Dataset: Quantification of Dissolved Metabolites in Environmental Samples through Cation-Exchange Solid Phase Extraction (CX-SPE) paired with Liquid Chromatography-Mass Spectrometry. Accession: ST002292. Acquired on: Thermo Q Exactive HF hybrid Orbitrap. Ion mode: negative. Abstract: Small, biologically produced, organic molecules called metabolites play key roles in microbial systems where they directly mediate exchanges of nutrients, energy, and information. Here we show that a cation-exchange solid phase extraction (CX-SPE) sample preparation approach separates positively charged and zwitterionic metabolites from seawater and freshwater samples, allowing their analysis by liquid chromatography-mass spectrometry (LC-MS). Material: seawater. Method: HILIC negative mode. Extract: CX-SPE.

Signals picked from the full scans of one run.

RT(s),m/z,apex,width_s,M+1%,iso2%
324,91.029,8.1e5,5,-,-
324,82.040,7.4e5,10,-,-
324,186.078,4.4e5,9,-,-
324,61.997,4.1e5,8,-,-
326,107.035,2.2e6,5,-,-
326,83.024,2.1e6,6,-,-
326,65.013,1.0e6,5,-,-
326,92.024,9.3e5,5,-,-
326,145.051,8.0e5,5,-,-
326,120.056,5.4e5,12,-,-
326,130.040,4.8e5,6,-,-
326,108.019,4.2e5,7,-,-
326,66.009,3.7e5,6,-,-
326,110.035,3.6e5,11,-,-
327,61.978,1.4e6,11,-,-
328,61.861,6.4e5,12,-,-
332,128.009,4.4e5,21,-,-
332,62.013,4.0e5,5,-,-
337,62.013,4.1e5,13,-,-
338,62.114,9.8e5,24,-,-
338,61.861,9.6e5,11,-,-
339,250.892,4.3e5,36,-,-
340,61.941,4.0e5,23,-,-
341,183.037,4.7e5,35,-,-
341,146.965,5.4e6,42,-,-
341,273.077,4.3e6,28,-,-
341,248.894,1.0e6,43,-,-
341,515.174,4.4e5,37,-,-
342,63.991,8.0e6,32,-,-
342,61.996,1.8e6,28,-,-
342,124.983,1.2e6,40,-,-
345,61.987,8.4e8,33,0,-
345,62.984,3.8e6,34,-,-
346,215.997,7.5e5,7,-,-
347,158.020,5.2e5,4,-,-
348,106.040,1.3e7,9,5,-
348,179.087,7.0e6,5,5,-
348,107.035,1.7e6,15,-,-
348,91.029,9.7e5,6,-,-
348,180.094,9.1e5,5,-,-
348,132.056,8.0e5,10,-,-
348,145.051,8.0e5,8,-,-
348,130.040,7.2e5,6,-,-
348,92.024,6.7e5,13,-,-
348,190.001,6.6e5,6,-,-
348,163.062,6.5e5,6,-,-
348,121.051,6.3e5,7,-,-
348,120.056,6.3e5,14,-,-
348,131.035,5.5e5,11,-,-
348,133.051,5.3e5,16,-,-
348,157.051,5.0e5,7,-,-
348,178.081,4.1e5,5,-,-
348,134.035,3.9e5,11,-,-
348,147.067,3.9e5,14,-,-
348,148.051,3.8e5,11,-,-
348,117.055,3.8e5,8,-,-
348,159.067,3.7e5,11,-,-
348,118.040,3.7e5,10,-,-
349,187.007,9.3e5,7,-,-
349,169.098,4.9e5,11,-,-
350,134.020,3.7e5,8,-,-
354,91.029,7.9e5,6,-,-
359,200.002,1.1e7,11,7,4
360,89.023,1.7e6,13,4,-
363,139.058,4.2e5,23,10,-
364,183.004,8.8e5,12,-,-
365,191.009,3.8e5,24,16,-
367,106.040,8.6e6,14,5,-
367,109.040,1.1e6,14,-,-
367,132.056,8.8e5,14,-,-
367,65.013,8.8e5,11,-,-
367,82.040,8.7e5,22,-,-
367,91.029,8.5e5,10,-,-
367,120.056,5.4e5,14,-,-
367,121.051,4.9e5,14,-,-
367,105.045,3.7e5,14,-,-
367,81.045,3.7e5,36,-,-
368,171.066,6.1e5,17,10,-
368,130.040,4.4e5,14,-,-
368,131.035,3.7e5,14,-,-
374,255.233,2.4e6,457,-,-
374,83.024,1.5e6,13,-,-
374,123.055,3.6e5,4,-,-
382,172.991,6.1e5,12,10,5
390,172.957,8.4e5,43,-,-
392,92.024,4.7e5,7,-,-
392,121.051,3.7e5,13,-,-
396,61.987,3.8e6,5,-,-
402,61.987,3.8e6,5,-,-
403,122.975,1.5e6,26,-,-
405,79.956,5.1e5,9,-,-
406,122.975,1.6e6,4,-,-
407,221.984,1.6e6,15,8,8
407,61.001,7.1e5,19,-,-
408,401.012,1.5e6,8,17,11
408,422.995,6.0e5,11,18,-
408,93.033,5.5e5,14,-,-
409,200.002,2.6e8,11,7,5
409,61.995,6.3e6,427,-,-
409,411.091,1.2e6,12,-,-
409,459.066,8.4e5,10,22,-
409,136.039,4.3e5,11,-,-
411,106.040,7.8e6,5,6,-
411,82.040,8.4e5,10,-,-
411,65.013,8.0e5,10,-,-
411,92.024,6.3e5,7,-,-
411,145.051,6.1e5,4,-,-
414,61.987,3.9e6,14,-,-
418,131.009,3.7e5,8,-,-
419,61.987,3.2e6,8,-,-
419,182.994,1.7e6,13,18,-
421,115.014,2.1e6,8,4,-
423,288.978,5.0e5,14,8,-
427,139.006,4.8e5,183,-,-
428,83.024,1.1e6,8,4,-
435,61.987,2.9e6,12,-,-
437,122.975,2.1e6,56,3,1
440,214.018,1.2e6,12,8,5
440,206.047,5.4e5,123,8,-
440,114.019,5.3e5,17,-,-
449,140.985,5.3e5,60,-,-
457,152.986,7.1e5,10,-,-
458,288.978,3.9e5,17,-,-
461,123.970,5.8e5,8,-,-
463,173.994,8.6e5,11,-,-
463,174.987,5.8e5,11,-,-
464,61.987,6.3e7,3,-,-
464,166.054,2.5e7,286,-,-
464,139.965,1.1e7,3,-,-
464,106.040,8.7e6,4,6,4
464,107.035,7.2e6,3,4,-
464,200.002,6.6e6,3,-,-
464,199.007,3.3e6,3,-,-
464,132.056,2.7e6,3,7,-
464,121.051,2.4e6,3,-,-
464,109.040,2.2e6,4,4,-
464,145.051,1.9e6,3,-,-
464,82.040,1.6e6,3,-,-
464,131.035,1.5e6,3,-,-
464,133.051,1.5e6,3,-,-
464,171.067,1.4e6,3,-,-
464,91.029,1.3e6,4,5,-
464,157.051,1.2e6,3,-,-
464,120.056,1.1e6,3,-,-
464,168.050,1.1e6,281,12,-
464,148.051,1.1e6,3,-,-
464,130.040,1.0e6,3,-,-
464,134.035,9.7e5,3,-,-
464,122.035,9.7e5,3,-,-
464,118.040,9.2e5,3,-,-
464,163.062,9.1e5,3,-,-
464,90.009,9.0e5,3,-,-
464,159.067,8.6e5,3,-,-
464,147.067,8.5e5,3,-,-
464,96.959,8.1e5,4,-,-
464,66.009,7.6e5,4,-,-
464,175.062,7.0e5,3,-,-
464,136.051,7.0e5,3,-,-
464,105.045,6.8e5,4,-,-
464,79.956,6.4e5,19,-,-
464,150.067,6.2e5,4,-,-
464,186.078,5.8e5,3,-,-
464,135.067,5.8e5,4,-,-
464,92.024,5.6e5,4,-,-
464,108.019,5.5e5,4,-,-
464,123.055,5.2e5,4,-,-
464,172.062,5.1e5,3,-,-
464,63.991,4.7e5,4,-,-
464,146.072,4.7e5,3,-,-
464,189.078,4.6e5,3,-,-
464,146.965,4.5e5,4,-,-
464,160.062,4.4e5,7,-,-
464,141.961,4.3e5,4,-,-
464,144.056,4.3e5,3,-,-
464,162.067,4.1e5,4,-,-
464,173.083,4.1e5,3,-,-
464,177.078,4.0e5,3,-,-
464,198.078,3.8e5,3,-,-
464,81.045,3.7e5,19,-,-
464,95.024,3.7e5,5,-,-
464,124.051,3.6e5,3,-,-
466,172.991,1.3e7,11,-,-
468,83.024,1.5e6,21,4,-
468,65.013,6.5e5,9,-,-
469,228.034,9.2e5,15,-,-
475,137.986,2.1e6,10,3,4
476,75.008,1.0e6,19,-,-
481,139.965,5.4e6,14,1,4
481,96.959,3.2e6,13,-,-
484,200.986,5.1e5,24,-,-
487,61.987,2.6e6,12,-,-
495,78.918,5.0e5,4,-,-
497,61.987,2.6e6,20,-,-
501,252.884,4.2e5,11,-,-
502,80.916,5.0e6,10,-,-
502,78.918,4.0e6,10,-,-
502,142.916,5.2e5,10,-,-
502,140.918,4.9e5,10,-,-
502,254.882,4.7e5,10,-,-
505,65.013,3.7e5,22,-,-
509,132.056,6.6e5,22,8,-
509,145.051,4.2e5,23,-,-
511,61.987,2.5e6,97,-,-
519,172.957,2.9e6,63,-,-
519,152.002,1.3e6,9,4,5
519,154.947,1.2e6,62,-,-
519,170.996,6.5e5,64,-,-
519,232.925,4.1e5,26,-,-
520,208.934,4.2e5,65,-,-
524,165.981,1.8e6,10,3,5
525,167.997,1.9e6,9,3,4
525,200.986,4.6e5,14,10,-
526,79.956,4.6e5,15,-,-
530,243.992,4.0e5,12,-,-
534,137.986,8.8e7,10,2,4
534,120.959,3.8e6,11,2,5
534,79.956,1.2e6,8,-,-
534,138.985,6.1e5,10,-,-
534,182.993,5.3e5,12,17,-
534,65.013,4.1e5,4,-,-
535,94.979,2.8e7,443,0,-
535,159.968,1.0e6,10,-,-
535,298.963,6.1e5,9,-,-
535,349.075,6.0e5,11,10,9
536,311.952,4.3e5,13,-,-
536,61.996,3.9e5,50,-,-
542,123.970,7.8e5,11,-,-
545,96.976,8.9e5,375,-,-
551,131.035,4.3e5,23,-,-
551,130.040,3.7e5,29,-,-
554,286.912,6.2e5,11,-,-
554,243.992,5.5e5,12,9,-
554,246.057,5.5e5,14,10,42
554,210.932,5.3e5,13,-,-
555,208.934,1.3e6,11,-,-
558,88.003,2.0e6,9,3,7
561,167.057,1.3e6,286,-,-
563,100.998,4.2e5,4,-,-
568,100.998,6.0e5,10,-,-
568,158.020,5.6e5,11,5,-
568,377.963,3.8e5,16,-,-
574,91.029,9.9e5,8,-,-
577,65.013,8.2e5,8,-,-
577,92.024,7.0e5,16,-,-
577,131.035,6.1e5,10,-,-
577,136.051,5.5e5,11,7,-
577,82.029,4.7e5,28,-,-
577,123.055,4.3e5,31,-,-
597,154.947,1.7e6,64,-,-
604,176.993,7.6e5,14,19,-
606,230.013,2.7e6,9,9,5
610,248.973,2.8e7,19,-,-
610,61.987,2.5e7,3,-,-
610,106.040,9.3e6,5,5,2
610,139.965,6.4e6,3,-,-
610,107.035,5.3e6,4,4,-
610,132.056,2.5e6,4,7,-
610,109.040,2.2e6,5,6,-
610,83.024,2.2e6,5,3,-
610,137.986,1.9e6,3,-,-
610,121.051,1.7e6,4,-,-
610,145.051,1.7e6,4,6,4
610,91.029,1.5e6,4,-,-
610,200.002,1.5e6,3,-,-
610,199.007,1.5e6,3,-,-
610,131.035,1.3e6,4,-,-
610,171.067,1.2e6,4,7,-
610,82.040,1.2e6,4,-,-
610,133.051,1.2e6,4,-,-
610,65.013,1.0e6,4,-,-
610,148.051,9.6e5,4,-,-
610,157.051,9.3e5,4,-,-
610,130.040,9.2e5,4,-,-
610,120.056,9.1e5,4,-,-
610,146.965,8.9e5,3,-,-
610,66.009,8.9e5,3,-,-
610,122.035,8.5e5,4,-,-
610,134.035,8.1e5,4,-,-
610,136.051,8.0e5,5,-,-
610,90.009,7.8e5,4,-,-
610,118.040,7.6e5,4,-,-
610,159.067,7.5e5,4,-,-
610,92.024,7.5e5,4,-,-
610,163.062,7.1e5,4,-,-
610,105.045,6.8e5,5,-,-
610,147.067,6.7e5,4,-,-
610,68.013,5.6e5,5,-,-
610,175.062,5.4e5,4,-,-
610,150.067,5.3e5,5,-,-
610,173.082,5.0e5,4,-,-
610,186.078,4.9e5,4,-,-
610,95.024,4.9e5,4,-,-
610,81.045,4.8e5,6,-,-
610,172.062,4.6e5,4,-,-
610,108.019,4.6e5,4,-,-
610,189.078,4.3e5,4,-,-
610,162.067,4.2e5,4,-,-
610,200.094,4.2e5,3,-,-
610,124.051,4.2e5,5,-,-
610,198.078,4.1e5,4,-,-
610,144.056,4.1e5,4,-,-
610,79.956,4.0e5,20,-,-
610,110.035,3.9e5,5,-,-
610,202.073,3.8e5,4,-,-
611,61.001,4.5e5,76,-,-
617,128.032,1.7e6,12,2,5
618,61.987,5.0e6,20,-,-
619,177.981,4.0e5,10,-,-
620,95.975,9.1e5,9,-,-
623,65.013,8.0e5,9,-,-
625,132.056,9.4e5,24,-,-
636,129.018,1.3e6,15,7,-
637,61.987,5.1e6,7,-,-
637,85.028,3.7e5,17,-,-
639,153.981,1.0e6,11,3,4
641,61.987,3.1e6,18,-,-
649,195.051,1.1e6,16,7,-
656,65.013,7.0e5,5,-,-
657,91.029,7.1e5,21,-,-
657,145.051,5.7e5,20,-,-
657,68.013,4.1e5,6,-,-
660,115.003,1.2e6,15,-,-
663,114.004,4.2e5,9,-,-
664,229.018,5.9e5,8,11,-
665,174.954,4.0e5,156,-,-
668,146.965,4.4e5,7,-,-
669,61.987,4.4e6,14,-,-
669,139.965,1.1e6,7,-,-
671,190.991,7.1e5,18,20,-
672,76.969,3.4e6,467,-,-
673,95.979,1.4e6,463,-,-
678,100.985,5.3e5,168,-,-
680,139.965,8.2e5,8,-,-
687,83.024,1.5e6,28,-,-
687,122.035,4.2e5,17,-,-
690,351.041,1.7e6,19,10,-
690,61.001,4.1e5,21,-,-
691,131.035,4.2e5,25,-,-
694,165.019,5.0e6,18,9,1
694,121.028,1.9e6,18,8,-
705,61.987,3.7e6,46,-,-
705,139.965,1.2e6,4,-,-
705,116.927,4.4e5,5,-,-
710,215.067,6.2e5,17,10,-
721,173.957,5.4e5,157,-,-
723,232.925,7.9e5,143,-,-
725,154.947,2.0e6,148,-,-
726,100.985,5.7e5,62,-,-
727,172.957,5.2e6,159,-,-
727,96.976,8.9e5,72,-,-
732,61.987,2.6e6,35,-,-
732,139.965,6.2e5,4,-,-
733,229.018,2.0e6,21,11,4
733,114.004,4.0e5,21,-,-
742,139.965,4.8e5,7,-,-
742,181.014,3.8e5,18,-,-
742,116.927,3.8e5,7,-,-
746,343.995,8.7e5,12,10,-
754,245.972,7.4e5,19,8,-
760,353.150,4.0e6,12,-,-
760,352.146,5.0e5,12,-,-
760,389.126,3.9e5,12,-,-
761,147.029,5.1e5,45,-,-
768,121.043,7.6e6,11,4,1
769,171.015,6.9e5,11,-,-
769,77.053,5.4e5,12,-,-
769,117.018,4.1e5,19,-,-
774,61.987,1.8e6,111,-,-
777,100.985,5.8e5,35,-,-
791,83.024,1.3e6,76,-,-
791,65.013,5.3e5,10,-,-
791,131.035,4.9e5,19,-,-
791,136.051,4.0e5,72,-,-
791,122.035,3.8e5,12,-,-
795,100.985,6.2e5,45,-,-
795,96.959,4.0e5,75,-,-
798,103.003,7.7e5,12,-,-
798,122.967,3.7e5,109,-,-
803,228.932,5.5e5,140,-,-
806,96.976,5.1e5,29,-,-
813,135.944,5.7e5,184,-,-
814,133.013,2.7e6,27,4,1
830,162.959,5.7e5,150,-,-
837,100.985,5.9e5,29,-,-
838,200.986,1.2e6,13,6,5
840,99.988,6.0e5,12,-,-
842,116.927,6.6e5,4,-,-
861,79.956,5.5e5,5,-,-
864,95.013,4.3e5,13,-,-
864,168.981,3.6e5,9,-,-
865,121.051,4.3e5,34,-,-
866,99.988,1.9e7,11,1,-
866,155.988,9.5e6,11,6,4
866,424.963,1.3e6,11,17,9
866,79.956,8.1e5,10,-,-
866,100.986,8.0e5,12,-,-
866,171.983,7.9e5,13,7,6
866,93.033,5.2e5,15,-,-
866,461.034,4.6e5,7,18,-
867,200.986,8.2e7,13,8,4
